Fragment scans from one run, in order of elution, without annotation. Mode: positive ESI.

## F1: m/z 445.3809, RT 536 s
165.0959 (999), 69.0720 (178), 55.0561 (112), 445.3804 (102), 83.0879 (102), 149.1006 (93), 163.1165 (88), 205.1282 (84), 137.1002 (76), 191.1124 (75), 177.0963 (73), 81.0723 (72), 95.0883 (70), 427.3708 (69)

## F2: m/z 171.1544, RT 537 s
171.1542 (999), 72.0465 (991), 89.0735 (835), 100.1150 (333), 83.0879 (290), 55.0561 (232), 101.0210 (31), 50.0110 (25)

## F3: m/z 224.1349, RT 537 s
113.9671 (999), 159.9739 (495), 224.1343 (354), 141.9628 (351), 56.9441 (273), 97.9717 (272), 72.9393 (205), 131.9783 (195), 93.0726 (186), 155.9792 (172), 200.9779 (143), 165.0594 (116), 121.0685 (107), 79.0564 (71)

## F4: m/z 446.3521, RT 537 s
151.0798 (999), 446.3510 (778), 165.0958 (393), 428.3377 (222), 191.1122 (201), 150.0720 (192), 166.0992 (126), 69.0719 (114), 123.0841 (93), 95.0883 (93), 152.0877 (86), 400.3445 (74), 55.0561 (64), 122.0760 (63)

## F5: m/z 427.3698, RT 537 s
165.0958 (999), 69.0720 (154), 83.0880 (141), 205.1284 (112), 427.3677 (110), 137.0998 (103), 55.0561 (80), 81.0723 (76), 109.1045 (68), 149.1005 (68), 97.1040 (64), 57.0718 (60), 177.0964 (48), 67.0563 (46)

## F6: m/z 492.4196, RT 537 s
429.3484 (999), 167.0752 (695), 69.0720 (452), 151.0797 (212), 83.0879 (185), 95.0884 (132), 57.0718 (110), 55.0561 (94), 97.1040 (90), 81.0723 (90), 207.1073 (82), 109.1045 (77), 71.0876 (70), 111.1203 (66)

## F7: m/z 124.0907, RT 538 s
124.0902 (999), 96.0470 (76), 118.8584 (75), 95.9238 (71), 115.1265 (69), 113.0112 (68), 118.1380 (67), 56.0512 (59)

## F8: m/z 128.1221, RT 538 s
111.0950 (999), 70.0672 (493), 85.0785 (319), 128.1219 (170), 59.0623 (69), 100.0785 (28)

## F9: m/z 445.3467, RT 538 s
165.0958 (999), 69.0720 (245), 427.3697 (142), 55.0561 (137), 83.0879 (132), 205.1282 (116), 149.1004 (109), 137.1002 (91), 81.0722 (87), 177.0962 (86), 57.0718 (82), 191.1123 (81), 163.1167 (75), 95.0884 (69)

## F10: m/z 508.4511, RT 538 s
165.0959 (999), 427.3694 (534), 445.3818 (162), 69.0719 (159), 205.1281 (115), 83.0879 (91), 55.0561 (75), 177.0958 (67), 57.0718 (65), 191.1122 (63), 149.1005 (58), 203.1125 (57), 163.1165 (48), 137.1001 (44)

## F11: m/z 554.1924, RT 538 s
225.0494 (999), 73.0489 (934), 355.0797 (746), 91.0600 (731), 223.0700 (533), 371.1116 (526), 285.0180 (508), 299.0702 (475), 283.0388 (136), 267.0063 (133), 268.9856 (128), 227.0286 (109), 297.0913 (70), 167.0606 (62)

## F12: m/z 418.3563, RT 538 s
400.3448 (999), 137.0637 (438), 177.0961 (333), 138.0716 (150), 136.0559 (148), 69.0720 (66), 150.0719 (66), 95.0883 (55), 81.0722 (55), 121.0683 (49), 109.1044 (48), 108.0601 (38), 163.0800 (37), 109.0679 (34)

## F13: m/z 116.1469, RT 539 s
116.1468 (999), 98.0993 (503), 74.0986 (463), 81.0722 (70), 70.0673 (64), 72.0829 (45), 71.0877 (43), 100.1150 (29), 55.0560 (25), 79.0565 (23), 57.0717 (19), 60.0463 (16), 56.0514 (16), 75.0575 (14)

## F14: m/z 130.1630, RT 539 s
130.1629 (999), 88.1147 (370), 74.0986 (111), 57.0718 (104), 87.0066 (93), 72.0828 (83), 78.0010 (23), 85.0785 (23), 59.0623 (21), 113.9671 (19), 113.0746 (15), 74.0256 (13), 70.0672 (12), 86.0993 (12)

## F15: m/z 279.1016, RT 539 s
279.1015 (999), 219.0632 (390), 201.0524 (303), 149.0277 (214), 173.0564 (57), 67.0562 (31), 95.0882 (30), 81.0722 (28), 176.0442 (22), 120.0559 (22), 236.2148 (22)

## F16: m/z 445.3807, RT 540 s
165.0958 (999), 69.0720 (265), 55.0561 (168), 427.3690 (161), 149.1005 (128), 83.0880 (114), 205.1282 (113), 137.1002 (94), 109.1042 (88), 191.1120 (79), 95.0884 (75), 163.1166 (74), 177.0965 (70), 81.0721 (69)

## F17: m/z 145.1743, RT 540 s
121.9698 (999), 100.1150 (472), 62.9310 (388), 103.9585 (52), 55.0561 (33), 72.0829 (27), 131.9656 (20)

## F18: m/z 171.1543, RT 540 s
72.0465 (999), 171.1541 (965), 89.0736 (922), 100.1151 (304), 83.0880 (265), 55.0563 (193), 113.1105 (118), 154.1380 (68), 72.0828 (48), 56.9528 (31), 64.9688 (30)

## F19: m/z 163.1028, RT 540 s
122.0749 (999), 82.0550 (920), 54.0357 (900), 81.0471 (846), 123.0827 (376), 163.1025 (332), 136.0910 (147), 95.0631 (87), 140.0857 (85), 97.0788 (36), 121.0799 (25), 80.0516 (21), 68.0516 (20)

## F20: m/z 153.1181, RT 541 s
112.0902 (999), 153.1177 (539), 110.0745 (406), 70.0672 (352), 111.0948 (328), 95.0632 (257), 136.0911 (228), 111.0828 (208), 85.0786 (148), 71.0625 (118), 68.0515 (86), 126.1061 (69), 69.0469 (55), 89.0046 (49)

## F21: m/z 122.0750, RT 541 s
122.0750 (999), 81.0471 (344), 54.0358 (83), 95.0631 (70), 82.0551 (61), 105.0733 (61), 104.0736 (36), 56.0514 (26), 105.0485 (20), 55.9585 (13)

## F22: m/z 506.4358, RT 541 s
443.3643 (999), 165.0959 (973), 205.1280 (214), 81.0722 (117), 149.1008 (107), 95.0882 (80), 291.2771 (69), 261.7628 (58), 69.0717 (51), 399.0556 (51), 93.0726 (47), 65.9675 (41), 54.0793 (41)

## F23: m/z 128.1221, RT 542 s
111.0950 (999), 70.0672 (742), 85.0785 (291), 128.1220 (123), 59.0623 (87)

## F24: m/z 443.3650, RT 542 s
165.0958 (999), 205.1285 (207), 443.3625 (160), 81.0723 (126), 149.1005 (98), 109.1045 (91), 69.0719 (90), 67.0563 (82), 95.0883 (72), 163.1162 (68), 191.1125 (66), 177.0965 (64), 137.1000 (53), 55.0561 (49)

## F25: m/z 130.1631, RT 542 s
130.1629 (999), 88.1147 (382), 57.0718 (111), 72.0829 (108), 74.0986 (100), 87.0066 (85), 85.0784 (40), 59.0623 (28), 86.0989 (18), 78.0010 (18), 113.0742 (17), 112.0543 (15), 70.0673 (15), 55.0562 (14)

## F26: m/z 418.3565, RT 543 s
418.3581 (999), 137.0638 (702), 400.3446 (539), 177.0963 (502), 136.0561 (259), 138.0716 (258), 150.0718 (118), 151.0803 (115), 121.0683 (100), 81.0724 (97), 95.0882 (89), 69.0721 (80), 108.0602 (78), 149.1008 (73)

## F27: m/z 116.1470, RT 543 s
116.1468 (999), 98.0993 (560), 74.0986 (483), 70.0672 (83), 81.0722 (78), 72.0829 (55), 71.0877 (45), 55.0561 (29), 100.1149 (27), 60.0463 (23), 79.0563 (23), 56.0513 (22), 57.0718 (21), 73.0861 (19)

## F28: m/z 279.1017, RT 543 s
279.1015 (999), 219.0635 (397), 201.0524 (309), 149.0279 (201), 173.0563 (58), 95.0884 (32), 95.0516 (27), 171.0407 (22), 67.0564 (20)

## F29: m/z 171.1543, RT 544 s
171.1541 (999), 72.0466 (861), 89.0735 (842), 100.1150 (291), 83.0879 (218), 55.0562 (175), 113.1105 (94), 72.0829 (75), 119.9665 (36), 60.0578 (29), 77.8991 (28)

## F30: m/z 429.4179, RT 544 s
338.3513 (999), 83.0879 (142), 57.0719 (130), 95.0883 (101), 69.0719 (97), 135.1205 (94), 252.8369 (84), 117.0673 (74), 55.0560 (68), 133.8376 (66), 190.0660 (65), 70.0445 (64)

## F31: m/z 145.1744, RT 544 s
121.9698 (999), 100.1150 (462), 62.9311 (380), 103.9586 (44), 72.0829 (40), 55.0562 (30)

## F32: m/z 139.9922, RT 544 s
58.0671 (999), 83.0627 (373), 70.0672 (242), 69.0720 (143), 116.9756 (112), 55.0309 (107), 98.0867 (80), 72.0828 (77), 123.0954 (54), 97.0787 (44), 57.9366 (42), 95.0632 (34), 96.0839 (32), 66.0030 (29)

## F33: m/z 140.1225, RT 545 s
58.0671 (999), 83.0627 (350), 116.9756 (155), 70.0671 (147), 55.0310 (98), 69.0720 (95), 140.1222 (79), 72.0831 (73), 123.0954 (69), 57.9367 (49), 97.0787 (41), 96.0836 (36), 98.0865 (33)

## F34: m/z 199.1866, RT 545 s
74.0986 (999), 199.1862 (334), 100.0789 (167), 83.0879 (115), 158.1588 (82), 72.0463 (73), 153.1173 (64), 82.9416 (54), 60.9417 (44)

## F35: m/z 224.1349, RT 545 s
113.9671 (999), 159.9740 (689), 141.9628 (554), 97.9716 (284), 72.9392 (247), 224.1343 (245), 56.9441 (236), 131.9782 (224), 155.9794 (175), 93.0725 (169), 200.9784 (149), 177.9617 (97), 165.0593 (90), 121.0685 (68)

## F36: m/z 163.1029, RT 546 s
122.0749 (999), 82.0550 (950), 81.0471 (917), 54.0357 (788), 123.0830 (395), 163.1027 (353), 136.0912 (162), 95.0634 (86), 159.0247 (60), 97.0789 (55), 57.0344 (43)

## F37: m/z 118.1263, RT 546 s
59.0749 (999), 58.0671 (684), 118.1261 (587), 100.1150 (512), 72.0829 (159), 55.0562 (106), 73.0669 (67), 101.1182 (38)

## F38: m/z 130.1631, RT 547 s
130.1629 (999), 88.1147 (378), 74.0986 (131), 57.0718 (99), 87.0066 (29), 113.9668 (10), 74.0256 (9)

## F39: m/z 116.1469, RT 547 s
116.1468 (999), 98.0993 (602), 74.0986 (463), 70.0672 (83), 81.0722 (78), 72.0829 (52), 71.0876 (51), 57.0718 (23), 55.0561 (22), 100.1151 (21), 56.0514 (19), 79.0565 (16), 99.1027 (13), 73.0862 (12)

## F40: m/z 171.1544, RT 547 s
171.1542 (999), 72.0466 (899), 89.0735 (851), 100.1150 (332), 83.0880 (315), 55.0562 (232), 113.1107 (175), 154.1384 (99), 111.0954 (55), 155.8866 (38), 166.0409 (35)

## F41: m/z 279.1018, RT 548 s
279.1014 (999), 219.0632 (357), 201.0522 (291), 149.0277 (183), 173.0562 (67), 95.0885 (37), 171.0412 (29), 67.0564 (26), 246.7901 (24), 91.0580 (21), 55.9633 (18)

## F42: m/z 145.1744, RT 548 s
121.9698 (999), 100.1150 (456), 62.9311 (348), 103.9586 (46), 72.0829 (38), 55.0560 (21), 100.0788 (21), 122.9732 (21)

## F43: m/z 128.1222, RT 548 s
111.0950 (999), 70.0672 (746), 85.0785 (332), 128.1219 (134), 59.0623 (80)

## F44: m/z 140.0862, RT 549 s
98.0742 (999), 58.0671 (579), 140.0860 (477), 122.0749 (472), 58.0307 (204), 83.0629 (187), 99.0583 (158), 70.0673 (125), 123.0954 (105), 97.0788 (84), 69.0719 (77), 72.0829 (73), 55.0310 (57), 99.0774 (54)

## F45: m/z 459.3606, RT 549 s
165.0960 (999), 179.1480 (218), 69.0720 (200), 350.2913 (184), 441.3458 (155), 81.0722 (151), 123.0840 (143), 149.1004 (134), 55.0561 (133), 95.0883 (132), 83.0879 (120), 205.1285 (116), 109.1047 (107), 293.2215 (99)

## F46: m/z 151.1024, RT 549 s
111.0825 (999), 151.1019 (732), 110.0748 (364), 134.0755 (107), 69.0468 (88), 124.0907 (83), 83.0625 (82), 89.0625 (75), 81.0469 (60), 109.0794 (57), 87.9117 (44), 68.0516 (43)

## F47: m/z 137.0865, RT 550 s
96.0585 (999), 137.0860 (695), 55.0310 (358), 110.0745 (229), 69.0469 (208), 97.0663 (156), 79.0315 (148), 95.0630 (129), 83.0628 (108), 59.0624 (106), 120.0589 (58), 55.0435 (54), 67.0311 (54), 81.0471 (51)

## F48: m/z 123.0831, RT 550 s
82.0550 (999), 123.0839 (518), 83.0627 (88), 96.0711 (65), 81.0471 (47), 54.0356 (28), 97.0789 (21), 108.0591 (21)

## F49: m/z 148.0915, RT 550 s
148.0912 (999), 107.0636 (648), 66.0359 (198), 123.9678 (177), 105.0729 (168), 64.9292 (137), 67.0311 (134), 124.9720 (83), 125.0751 (76), 108.0718 (51)

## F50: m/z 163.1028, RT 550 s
122.0749 (999), 54.0357 (649), 81.0471 (620), 82.0550 (587), 163.1025 (541), 123.0827 (446), 136.0910 (133), 140.0862 (114), 95.0631 (61), 97.0788 (28), 131.1641 (24), 148.0793 (22), 98.0741 (21)

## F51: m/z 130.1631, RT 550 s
130.1629 (999), 88.1147 (346), 57.0718 (110), 74.0986 (109), 72.0829 (95), 85.0785 (48), 87.0066 (35), 59.0623 (32), 74.0257 (17), 113.0744 (16), 70.0673 (13), 112.0537 (13), 86.0988 (13), 88.0779 (11)

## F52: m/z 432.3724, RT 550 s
151.0798 (999), 414.3607 (936), 150.0720 (211), 191.1123 (184), 122.0763 (67), 123.0841 (66), 105.0730 (65), 152.0878 (63), 95.0884 (60), 135.0841 (31), 121.0684 (28), 107.0523 (27), 164.0881 (27), 81.0723 (23)

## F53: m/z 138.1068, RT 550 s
138.1066 (999), 56.0514 (946), 97.0790 (262), 121.0799 (175), 96.0585 (156), 95.0630 (144), 97.0426 (136), 70.0672 (76), 83.0627 (73), 80.0392 (58), 69.0468 (58), 80.0517 (55), 70.0307 (50), 111.0587 (49)

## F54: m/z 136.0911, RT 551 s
136.0910 (999), 95.0632 (628), 109.0794 (448), 96.0712 (188), 68.0516 (162), 91.0569 (125), 96.0584 (101), 54.0357 (85), 119.0643 (41), 55.0310 (38), 93.0475 (38), 83.0628 (31), 81.0471 (28), 108.0590 (26)

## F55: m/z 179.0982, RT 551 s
137.0863 (999), 179.0982 (226), 95.0631 (205), 97.0426 (101), 120.0592 (65), 56.0149 (57), 68.0516 (57), 138.1065 (53), 136.0915 (49), 110.0748 (41), 109.0793 (33), 69.0469 (32), 122.0742 (32), 138.0696 (28)

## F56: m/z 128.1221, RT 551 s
111.0950 (999), 70.0672 (654), 85.0785 (320), 128.1219 (138), 59.0623 (83)

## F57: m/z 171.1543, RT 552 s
89.0736 (999), 72.0465 (946), 171.1541 (934), 100.1150 (420), 83.0880 (249), 55.0561 (203), 113.1105 (71), 72.0832 (44), 92.0947 (37), 59.0623 (32)

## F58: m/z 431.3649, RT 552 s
151.0798 (999), 191.1120 (263), 69.0719 (243), 414.3599 (206), 177.0962 (164), 83.0879 (129), 205.1286 (122), 55.0561 (111), 95.0882 (108), 413.3540 (99), 57.0718 (84), 123.0841 (79), 189.0964 (75), 81.0720 (69)

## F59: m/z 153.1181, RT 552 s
112.0902 (999), 153.1178 (572), 110.0745 (278), 111.0951 (254), 95.0631 (142), 136.0910 (141), 70.0673 (134), 85.0785 (132), 111.0827 (101), 71.0624 (97), 109.0791 (53), 77.9541 (43), 52.9810 (42), 88.1146 (40)

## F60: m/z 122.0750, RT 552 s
122.0750 (999), 81.0471 (292), 54.0357 (94), 104.0738 (87), 56.0513 (64), 95.0632 (61), 105.0732 (55), 82.0550 (44), 57.0353 (27), 51.9398 (16)

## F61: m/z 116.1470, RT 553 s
116.1468 (999), 98.0993 (726), 74.0986 (474), 70.0672 (91), 81.0722 (84), 72.0829 (52), 71.0877 (47), 57.0718 (27), 55.0561 (27), 79.0565 (23), 100.1150 (23), 56.0513 (21), 99.1027 (16)

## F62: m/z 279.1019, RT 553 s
279.1012 (999), 219.0635 (479), 201.0521 (341), 149.0275 (195), 173.0566 (63), 67.0561 (35), 266.8421 (30), 202.8414 (29), 227.0405 (29), 134.1045 (29), 129.8457 (29), 76.0124 (28), 106.9502 (28), 162.1522 (27)

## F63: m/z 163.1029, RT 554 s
122.0749 (999), 82.0550 (896), 54.0357 (754), 81.0471 (752), 163.1027 (399), 123.0828 (393), 136.0912 (174), 95.0632 (107), 140.0862 (89), 97.0790 (46), 143.9788 (39), 144.1630 (36), 66.0630 (32)

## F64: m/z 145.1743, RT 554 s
121.9698 (999), 62.9310 (424), 100.1150 (416), 103.9585 (53), 72.0828 (37), 55.0561 (31)

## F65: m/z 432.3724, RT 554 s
151.0799 (999), 414.3613 (771), 432.3744 (330), 150.0719 (264), 105.0732 (209), 191.1123 (188), 152.0877 (92), 121.0687 (77), 123.0841 (71), 107.0527 (65), 122.0760 (64), 165.0958 (63), 95.0883 (60), 135.0848 (50)

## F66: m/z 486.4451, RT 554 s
423.3742 (999), 233.1969 (602), 109.1044 (601), 121.1048 (363), 135.1209 (360), 133.1052 (359), 95.0884 (357), 123.1206 (267), 107.0887 (244), 81.0723 (241), 203.1854 (201), 119.0892 (183), 191.1852 (165), 93.0729 (146)

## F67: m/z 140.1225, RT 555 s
98.0742 (999), 58.0671 (541), 122.0749 (438), 140.1220 (346), 99.0581 (227), 58.0307 (189), 83.0628 (183), 70.0673 (141), 123.0954 (134), 97.0788 (112), 99.0946 (105), 69.0719 (80), 82.0676 (63), 56.0514 (61)

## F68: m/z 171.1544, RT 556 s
171.1542 (999), 72.0465 (971), 89.0735 (858), 100.1150 (612), 55.0561 (234), 83.0878 (202), 128.1472 (55), 72.0828 (46), 102.9846 (32), 66.9447 (28)

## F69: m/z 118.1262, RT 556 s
59.0749 (999), 100.1150 (829), 58.0671 (715), 118.1261 (693), 72.0829 (218), 73.0669 (140), 55.0561 (139), 101.1186 (34)

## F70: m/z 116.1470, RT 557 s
116.1469 (999), 98.0993 (756), 74.0986 (476), 70.0672 (114), 81.0723 (102), 71.0877 (66), 72.0830 (59), 56.0514 (29), 79.0566 (28), 57.0718 (25), 55.0560 (24), 100.1150 (18)

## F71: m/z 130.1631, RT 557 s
130.1630 (999), 88.1147 (356), 74.0986 (112), 57.0718 (100), 87.0066 (31), 72.0825 (10), 86.0989 (9), 70.0672 (7)

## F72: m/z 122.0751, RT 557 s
122.0749 (999), 81.0472 (436), 104.0738 (224), 105.0728 (216), 56.0514 (141)

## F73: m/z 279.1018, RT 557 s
279.1013 (999), 219.0634 (478), 201.0524 (295), 149.0275 (166), 173.0564 (65), 197.8802 (30), 197.2307 (26)

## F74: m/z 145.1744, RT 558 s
121.9698 (999), 100.1150 (365), 62.9311 (357), 103.9586 (44), 72.0829 (35), 122.9736 (21)

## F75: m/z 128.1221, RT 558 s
111.0950 (999), 70.0672 (554), 85.0786 (379), 128.1221 (145), 59.0623 (77)

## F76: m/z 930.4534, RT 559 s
119.0892 (999), 91.0569 (664), 885.3916 (460), 83.0517 (157), 807.3380 (113), 767.3088 (109), 614.6013 (74), 121.8399 (56), 60.9873 (48), 92.1272 (46)

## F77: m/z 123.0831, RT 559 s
82.0549 (999), 123.0839 (281), 83.0628 (65), 81.0470 (52), 96.0710 (36), 54.0357 (29)

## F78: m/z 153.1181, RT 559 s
112.0902 (999), 153.1179 (599), 110.0745 (398), 70.0672 (294), 111.0950 (290), 136.0909 (249), 111.0827 (211), 95.0632 (193), 85.0784 (176), 71.0625 (110), 68.0515 (81), 69.0468 (46), 109.0791 (44), 59.0624 (42)

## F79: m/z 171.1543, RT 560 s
72.0465 (999), 171.1542 (964), 89.0735 (898), 100.1150 (567), 83.0880 (280), 55.0561 (173), 113.1107 (89), 72.0830 (55), 144.1411 (43), 97.9204 (42), 73.0380 (36)

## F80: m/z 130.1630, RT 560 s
130.1629 (999), 88.1147 (306), 74.0986 (116), 57.0718 (99), 72.0830 (42), 87.0067 (33), 59.0623 (23), 85.0789 (13), 84.0833 (11), 113.9673 (11), 55.0560 (10), 70.0675 (10), 86.0990 (9), 78.0010 (9)

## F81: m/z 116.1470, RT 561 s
116.1468 (999), 98.0993 (796), 74.0986 (454), 81.0722 (95), 70.0672 (92), 71.0877 (53), 72.0829 (52), 56.0514 (32), 57.0717 (31), 79.0564 (31), 55.0561 (27), 73.0863 (19), 58.0671 (19), 100.1148 (18)

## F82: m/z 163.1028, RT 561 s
122.0749 (999), 54.0357 (594), 82.0550 (563), 163.1026 (562), 81.0471 (551), 123.0827 (529), 136.0909 (189), 140.0860 (111), 95.0631 (64), 97.0789 (44)

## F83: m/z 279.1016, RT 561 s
279.1013 (999), 219.0632 (450), 201.0524 (295), 149.0277 (274), 173.0568 (51), 101.1186 (29), 94.9461 (28), 117.9448 (28), 135.9925 (27), 86.9124 (25)

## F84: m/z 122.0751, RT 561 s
122.0750 (999), 81.0471 (396), 54.0357 (138), 95.0632 (97), 82.0550 (69), 105.0479 (31), 104.0737 (21), 68.0513 (19), 105.0728 (17), 82.0507 (16), 56.0515 (15), 107.0759 (11), 80.0517 (10), 64.0202 (9)

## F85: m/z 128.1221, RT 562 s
111.0950 (999), 70.0672 (829), 85.0785 (318), 128.1221 (94), 59.0623 (89), 58.0671 (25)

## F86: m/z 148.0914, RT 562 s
148.0911 (999), 107.0635 (442), 123.9680 (182), 66.0358 (155), 105.0730 (142), 67.0311 (109), 64.9293 (85), 124.9716 (62), 125.0746 (43), 108.8584 (42), 62.0332 (40), 119.9300 (40), 108.0977 (39)

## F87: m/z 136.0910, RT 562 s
109.0794 (999), 136.0906 (971), 95.0633 (933), 91.0569 (754), 96.0710 (301), 68.0516 (296), 54.0357 (253), 83.0628 (116), 108.0595 (80), 104.0114 (75)

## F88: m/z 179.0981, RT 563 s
137.0862 (999), 179.0977 (302), 95.0631 (225), 136.0907 (80), 56.0150 (78), 138.1067 (75), 110.0747 (67), 68.0516 (66), 97.0425 (58), 124.0905 (51), 97.0787 (47), 164.0450 (44), 162.1062 (38), 161.0864 (38)

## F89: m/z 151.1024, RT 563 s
111.0824 (999), 151.1020 (478), 110.0747 (404), 69.0468 (157), 83.0628 (144), 93.0473 (109), 122.0748 (101), 134.0751 (96), 109.0793 (85), 89.0622 (72), 124.0909 (62), 107.0629 (45), 81.0472 (43), 82.0677 (43)

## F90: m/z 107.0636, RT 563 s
66.0359 (999), 107.0636 (399), 80.0517 (129), 63.8546 (48), 61.1888 (44), 90.5631 (43), 51.4347 (39)

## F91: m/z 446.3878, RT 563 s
428.3766 (999), 165.0958 (815), 164.0880 (291), 136.0923 (103), 137.1003 (75), 205.1286 (72), 121.0686 (54), 166.0996 (33), 109.1043 (33), 69.0720 (30)

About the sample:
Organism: Mus musculus
Acquired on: Q Exactive
Dataset: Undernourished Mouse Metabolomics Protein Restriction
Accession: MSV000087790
